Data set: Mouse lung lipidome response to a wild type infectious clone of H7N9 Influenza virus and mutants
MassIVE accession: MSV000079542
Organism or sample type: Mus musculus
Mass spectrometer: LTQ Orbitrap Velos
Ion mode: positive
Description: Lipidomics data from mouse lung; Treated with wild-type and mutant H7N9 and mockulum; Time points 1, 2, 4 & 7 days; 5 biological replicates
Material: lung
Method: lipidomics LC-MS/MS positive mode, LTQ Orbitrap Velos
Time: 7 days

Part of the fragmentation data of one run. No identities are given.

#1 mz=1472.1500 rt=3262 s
strong (>30%): 184.0733
medium (5-30%): 185.0770 186.0777
weak (<5%): 124.9999

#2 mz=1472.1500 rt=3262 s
strong (>30%): 735.6399 736.6560 737.6323
medium (5-30%): 734.6683 738.6106 749.6509 750.6533 751.6244 919.7289 1413.1298

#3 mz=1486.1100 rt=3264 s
strong (>30%): 718.6023 719.3147 734.6514 736.6385 750.7055 751.7724 752.7474 766.8566 768.6488 1119.1912

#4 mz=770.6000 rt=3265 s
strong (>30%): 183.9658
medium (5-30%): 184.9567 185.9683 629.5377 711.4779 727.4562

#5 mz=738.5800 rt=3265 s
strong (>30%): 184.0732 185.0769 186.0776
medium (5-30%): 124.9998 187.0809
weak (<5%): 127.0040

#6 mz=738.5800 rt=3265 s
strong (>30%): 183.9769 185.0058 186.0073
medium (5-30%): 186.9826 679.4717

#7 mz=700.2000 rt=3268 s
strong (>30%): 237.0157 364.2472
medium (5-30%): 206.9795 311.0436 337.2445 355.0375 371.0405 388.3185 390.2711 682.5117

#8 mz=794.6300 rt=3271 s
strong (>30%): 183.9760 653.5468
medium (5-30%): 184.9709 735.5046 776.5566
weak (<5%): 611.5183 652.5858 736.6439

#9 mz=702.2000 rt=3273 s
strong (>30%): 237.0791
medium (5-30%): 238.0795 239.0757
weak (<5%): 184.0734 311.0977

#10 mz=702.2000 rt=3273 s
strong (>30%): 237.0367 238.0363 238.9931
medium (5-30%): 311.0431 357.0294 364.2263 365.2543 371.1013 373.0635 684.6003

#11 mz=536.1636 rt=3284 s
strong (>30%): 149.0450 281.0514 299.0620 344.9766
medium (5-30%): 167.0555 221.0844 225.0429 326.9658 359.0287 415.0369

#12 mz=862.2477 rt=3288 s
strong (>30%): 184.0294 281.0451 371.1395 429.0938 445.0818 655.2963 677.7079 802.6034 844.6588
medium (5-30%): 355.0541

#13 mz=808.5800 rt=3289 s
strong (>30%): 183.9815
medium (5-30%): 623.5210 748.5923 749.5822 750.5946
weak (<5%): 624.5547 790.6012

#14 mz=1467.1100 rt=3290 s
strong (>30%): 732.5803 733.5974 734.6035 735.5830
medium (5-30%): 731.9197 746.5864 747.5835 748.6511 749.6464 918.7184

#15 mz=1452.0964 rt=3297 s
strong (>30%): 718.6276 734.5966
medium (5-30%): 717.6963 732.6876 735.6140 748.6803 917.7288
weak (<5%): 716.6781 736.6920 1393.1742

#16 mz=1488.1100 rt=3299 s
strong (>30%): 754.7936 1121.1970
medium (5-30%): 695.6480 748.6572 754.0604 756.6593 757.6485 845.6687 992.7308 1122.0760

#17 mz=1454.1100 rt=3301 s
strong (>30%): 719.6033 720.5801 734.6078
medium (5-30%): 718.6580 735.6654 736.6821 748.6187 749.6477 917.7363
weak (<5%): 1395.1891

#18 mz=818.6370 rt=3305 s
strong (>30%): 677.6270 760.6442
medium (5-30%): 184.0346 633.6675 758.6788 759.6174
weak (<5%): 761.4985 800.7278

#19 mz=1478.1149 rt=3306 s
strong (>30%): 734.6266 744.6454
medium (5-30%): 718.6415 743.6219 748.7167 758.6536 760.6637 917.6891
weak (<5%): 735.6188 1419.2362

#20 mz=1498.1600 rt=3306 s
strong (>30%): 184.0732
medium (5-30%): 124.9998 185.0768 186.0775
weak (<5%): 98.9842

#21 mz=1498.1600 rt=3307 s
strong (>30%): 735.6448 736.6458 737.6362 761.6381 762.6492 763.6421 764.6583
medium (5-30%): 734.6431 738.6917 760.6205

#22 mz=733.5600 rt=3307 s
strong (>30%): 183.9985 684.2894
medium (5-30%): 185.0755 683.2407
weak (<5%): 237.0547 238.0083

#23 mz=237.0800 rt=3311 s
strong (>30%): 116.9682 195.0360 237.0795
medium (5-30%): 134.9787

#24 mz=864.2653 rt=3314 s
strong (>30%): 355.0461 815.1168
medium (5-30%): 280.9979 371.0411 429.0724 445.0735 503.0960 519.1053 577.0140 829.1927

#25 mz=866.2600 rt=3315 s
strong (>30%): 355.0786 357.0887 817.1340
medium (5-30%): 356.0841 431.0905 445.1236 447.1375 505.1306 579.1317 831.3099

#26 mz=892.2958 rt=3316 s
strong (>30%): 355.0847 815.2181
medium (5-30%): 281.0733 371.0911 429.1368 445.0943 503.0763 577.2498 814.2963 829.2524

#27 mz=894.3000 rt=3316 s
strong (>30%): 281.1061 355.0222 356.1175 357.1450 816.6461 817.3361 831.2067
medium (5-30%): 371.0978 429.1271 505.1884

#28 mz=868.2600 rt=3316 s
strong (>30%): 357.0245 819.2159 833.1659
medium (5-30%): 355.0589 356.0781 358.0966 431.1374 447.1838 505.1960 818.2413

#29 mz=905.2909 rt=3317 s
strong (>30%): 353.0782 638.2932 656.3840 697.2882 698.2769 798.7043 843.5601 860.5602 887.3828 888.0901

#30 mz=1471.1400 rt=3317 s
strong (>30%): 734.6130 735.6351 736.6162 737.6002
medium (5-30%): 748.6421 749.6122 750.5931 751.6085 919.6681 1412.2059

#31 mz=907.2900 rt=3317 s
strong (>30%): 355.0383 429.0464 430.1182 742.2228 782.8453 847.4426 862.6451 889.7778
medium (5-30%): 564.3567 749.5179

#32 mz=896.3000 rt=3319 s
strong (>30%): 355.0559 356.0224 357.0234 358.0444 819.1860 833.2925
medium (5-30%): 282.9694 431.0337 447.1046 818.3453

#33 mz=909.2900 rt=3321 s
strong (>30%): 649.5935 849.5813 850.6785 890.7635 891.7839
medium (5-30%): 282.9573 430.2310 726.8439 874.4033 892.6434

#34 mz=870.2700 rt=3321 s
strong (>30%): 184.0733
medium (5-30%): 125.0003 128.9852 156.8783 457.1264 478.0190 542.2156 585.1623 760.0035 858.3201

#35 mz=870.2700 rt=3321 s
strong (>30%): 821.2524 870.2733
medium (5-30%): 357.0847 358.0966 359.0883 820.4615 835.3687
weak (<5%): 356.0859 433.1369 448.2308

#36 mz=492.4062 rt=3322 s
strong (>30%): 149.0232 184.0732
medium (5-30%): 104.1069 402.9849 403.9821 421.9931
weak (<5%): 121.0752 208.7743 401.9816 471.8572

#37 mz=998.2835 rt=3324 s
strong (>30%): 355.0820 429.0427 503.0318 963.3016
medium (5-30%): 266.9999 281.0534 340.9918 371.0805 445.1329 962.5466

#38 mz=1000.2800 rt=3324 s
strong (>30%): 965.1439
medium (5-30%): 281.1255 355.0402 429.0774 430.0187 431.1837 445.1304 503.1058 504.1279 505.1246

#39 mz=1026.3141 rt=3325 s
strong (>30%): 280.9935 355.0044 371.0203 429.0579 503.0641 963.1353
medium (5-30%): 266.9853 340.9839 445.0934 519.2096

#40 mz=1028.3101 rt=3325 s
strong (>30%): 281.0079 355.0231 371.1545 429.0450 430.1422 431.1255 503.1586 504.1753 505.1796 965.3269

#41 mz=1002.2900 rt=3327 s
strong (>30%): 967.1841
medium (5-30%): 355.0570 371.1184 430.1888 431.2484 446.9890 504.1522 505.2049 507.0532 966.2480

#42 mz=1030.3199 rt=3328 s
strong (>30%): 429.2889 430.2095 446.1947 507.2499 967.2046
medium (5-30%): 249.0814 282.0284 341.2519 504.0935 505.2941

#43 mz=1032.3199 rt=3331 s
strong (>30%): 281.0945 283.1203 430.1693 431.0640 433.1938 449.2814 505.2485 506.8142 968.4753 969.2838

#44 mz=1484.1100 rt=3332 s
strong (>30%): 720.6416 734.5747 736.7902 749.3803 750.6115
medium (5-30%): 735.8328 761.5914 1015.3816 1077.7839 1425.1238

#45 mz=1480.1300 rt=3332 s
strong (>30%): 720.5980 734.6571 745.6835 746.6572 760.6441
medium (5-30%): 719.6074 748.7079 761.5940 774.7586 1421.2468

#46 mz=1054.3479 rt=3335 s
strong (>30%): 429.1919 503.3328 577.5273 773.3242 848.8501 994.8208 1036.5339
medium (5-30%): 265.2348 280.9650 814.4086

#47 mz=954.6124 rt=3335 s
strong (>30%): 370.0582 709.7802 710.6511 713.7699 756.5522 792.7150 891.9531 894.8438 918.7567 937.1946

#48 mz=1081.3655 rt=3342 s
strong (>30%): 449.3880 785.7058 798.4609 913.9910 1038.9614 1052.2891 1063.9845 1064.6576
medium (5-30%): 1022.2045 1022.8103

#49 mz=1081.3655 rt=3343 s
strong (>30%): 1062.6670 1063.9058
medium (5-30%): 812.6914 898.7758 980.1486 1021.0740 1022.0103 1022.9244 1045.9380 1064.7969

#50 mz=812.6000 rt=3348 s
strong (>30%): 184.0063
medium (5-30%): 184.9653 812.6061
weak (<5%): 185.9883

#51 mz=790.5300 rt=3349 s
strong (>30%): 120.9662 164.0083 184.0732 649.5164
medium (5-30%): 341.3051 463.2216 627.5344 747.4941
weak (<5%): 185.0767 443.2535

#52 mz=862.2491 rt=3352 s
strong (>30%): 184.0184 341.0498 355.0991 371.1272 429.1286 445.1346 760.6989
medium (5-30%): 267.0219 280.9900 843.9414

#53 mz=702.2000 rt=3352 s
strong (>30%): 237.0792 239.0758
medium (5-30%): 238.0797
weak (<5%): 311.0979

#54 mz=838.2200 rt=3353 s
strong (>30%): 184.0219 342.9949 357.1180 373.0584 431.0677 447.0967 448.0904 449.1043 652.5577 653.5886

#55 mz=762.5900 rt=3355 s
strong (>30%): 183.9912
medium (5-30%): 184.9924 186.0265

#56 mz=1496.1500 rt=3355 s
strong (>30%): 734.5811 735.6086 736.6127 760.6544 761.6127 762.5898
medium (5-30%): 749.6038 750.6023 775.6043 776.7148

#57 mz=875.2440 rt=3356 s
strong (>30%): 184.0457 292.1564 505.4260 689.8578 690.7469 814.8595 815.6301 816.6460 856.8170 857.7373

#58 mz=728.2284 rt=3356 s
strong (>30%): 364.2526 365.2616 587.5632 709.6272
medium (5-30%): 363.2921 366.2996 390.3501 586.6052 669.4988 710.6116

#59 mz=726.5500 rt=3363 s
strong (>30%): 363.3275 364.2303
medium (5-30%): 365.2055 388.2165 390.2691 585.5258 708.5541
weak (<5%): 366.2357

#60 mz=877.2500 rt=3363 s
strong (>30%): 299.9885 478.3818 479.3972 504.3234 505.3633 560.3359 816.5309 817.4816 818.4615 859.6439
